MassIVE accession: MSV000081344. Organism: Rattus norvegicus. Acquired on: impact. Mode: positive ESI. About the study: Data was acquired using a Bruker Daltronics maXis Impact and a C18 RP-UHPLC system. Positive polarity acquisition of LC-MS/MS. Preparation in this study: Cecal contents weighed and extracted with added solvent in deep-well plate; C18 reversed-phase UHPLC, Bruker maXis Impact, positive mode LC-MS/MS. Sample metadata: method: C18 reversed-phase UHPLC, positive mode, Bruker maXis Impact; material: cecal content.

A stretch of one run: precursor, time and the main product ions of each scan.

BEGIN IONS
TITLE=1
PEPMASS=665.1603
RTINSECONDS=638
117.0932 83
133.0899 42
157.1260 33
175.1382 76
186.1290 36
233.1809 43
333.1956 32
381.2479 43
389.2585 61
391.2393 35
410.2690 34
439.2886 51
447.3012 77
449.2808 37
468.3133 50
505.3460 48
563.3879 58
565.3667 33
621.4340 57
662.7869 100
663.1284 69
663.4598 82
END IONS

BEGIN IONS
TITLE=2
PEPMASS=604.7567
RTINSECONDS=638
117.0926 5
157.1239 2
175.1387 4
233.1825 2
331.2178 2
371.2521 2
373.2463 3
375.2415 3
389.2632 6
402.2711 2
409.2767 3
431.2935 4
433.2905 3
447.3033 5
489.3359 2
491.3295 4
505.3477 4
518.3578 2
549.3735 3
563.3875 3
601.5360 3
604.7546 100
END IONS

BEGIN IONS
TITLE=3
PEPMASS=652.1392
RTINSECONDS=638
99.0829 44
117.0935 100
133.0890 32
157.1249 32
175.1362 61
233.1797 40
388.2542 31
389.2611 64
405.2550 41
409.2764 33
417.2781 41
433.2880 36
446.2941 28
447.3019 81
463.2991 45
475.3160 37
505.3445 78
563.3862 49
579.3833 31
621.4326 76
637.4277 39
649.4575 29
END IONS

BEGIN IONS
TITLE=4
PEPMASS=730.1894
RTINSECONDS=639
87.0462 17
89.0625 12
99.0831 19
115.0783 20
117.0937 38
133.0905 25
157.1267 22
175.1377 33
177.1181 12
186.1286 12
233.1807 20
389.2516 11
405.2544 13
433.2881 15
446.2892 13
447.2986 16
505.3467 14
726.1904 15
726.5127 100
726.8435 68
727.1719 67
727.5023 34
END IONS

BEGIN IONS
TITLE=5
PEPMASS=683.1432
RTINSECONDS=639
87.0439 3
115.0777 3
117.0937 9
133.0904 5
151.0901 3
157.1275 3
175.1369 4
319.1785 3
331.2193 3
389.2611 6
432.2814 4
435.2632 3
447.3078 6
461.3105 5
490.3243 4
505.3480 5
551.3513 4
563.3893 7
621.4330 4
679.4791 4
680.4737 3
683.1427 100
END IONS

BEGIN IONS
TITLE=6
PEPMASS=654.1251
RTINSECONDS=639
87.0455 3
99.0824 3
117.0935 7
175.1371 6
351.2354 3
380.2548 3
388.2516 4
389.2607 8
405.2524 4
409.2753 3
417.2736 5
446.2962 5
447.3044 8
475.3202 4
504.3401 4
505.3496 8
521.3369 3
563.3886 6
579.3855 4
621.4321 6
637.4323 4
654.1246 100
END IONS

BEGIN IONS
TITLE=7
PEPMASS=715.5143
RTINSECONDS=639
99.0824 27
115.0776 32
117.0940 55
133.0896 30
157.1271 28
175.1368 49
233.1805 43
389.2621 24
409.2762 21
424.2827 20
438.2994 21
447.3020 37
467.3206 20
505.3443 28
563.3904 29
621.4294 22
695.4705 22
709.4829 23
711.8244 23
712.1579 56
712.4929 100
712.8269 57
END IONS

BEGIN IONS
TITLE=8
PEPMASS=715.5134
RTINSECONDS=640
87.0465 41
99.0830 43
115.0783 40
117.0930 98
133.0876 35
157.1261 39
175.1370 70
233.1792 29
389.2600 39
409.2793 32
438.2995 39
447.3018 62
468.3119 29
496.3403 35
505.3454 35
563.3871 47
621.4324 44
679.4734 29
712.1573 90
712.4927 100
712.8258 62
713.1636 34
END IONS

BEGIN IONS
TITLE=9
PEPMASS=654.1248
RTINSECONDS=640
117.0925 7
175.1369 5
380.2548 4
388.2518 5
389.2567 7
405.2546 5
409.2790 4
417.2747 5
446.2914 4
446.7970 3
447.3037 7
463.2994 3
467.3203 3
475.3167 5
504.3375 5
505.3440 8
521.3430 3
563.3863 5
579.3828 3
621.4308 6
637.4308 4
654.1237 100
END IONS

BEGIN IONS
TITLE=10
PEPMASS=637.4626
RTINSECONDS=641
87.0466 63
99.0827 51
115.0759 56
117.0930 94
157.1267 53
175.1378 99
389.2615 75
395.2607 47
419.2706 92
424.2841 62
438.3007 49
447.3040 81
477.3131 81
505.3441 86
506.3481 56
563.3882 60
593.3962 64
621.4335 83
634.4420 100
634.7781 45
635.1857 56
635.4315 72
END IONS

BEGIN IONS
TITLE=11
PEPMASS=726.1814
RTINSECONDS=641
99.0822 10
117.0941 19
157.1243 7
175.1374 17
233.1796 11
371.2501 7
380.2548 9
389.2579 10
409.2765 12
438.2984 16
447.3004 17
467.3209 14
496.3420 12
505.3440 16
525.3603 11
525.8647 7
554.3839 9
563.3882 12
621.4309 12
668.1313 7
679.4743 15
726.1808 100
END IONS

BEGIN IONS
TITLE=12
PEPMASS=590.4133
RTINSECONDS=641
117.0929 4
157.1068 2
157.1265 3
175.1364 2
310.3190 2
313.2084 2
371.2499 2
380.2621 2
389.2624 4
390.2637 2
409.2761 3
429.2915 2
438.2976 2
447.3020 5
467.3170 3
505.3459 5
506.3488 2
563.3857 4
564.3940 3
587.5616 53
588.5654 23
590.4134 100
END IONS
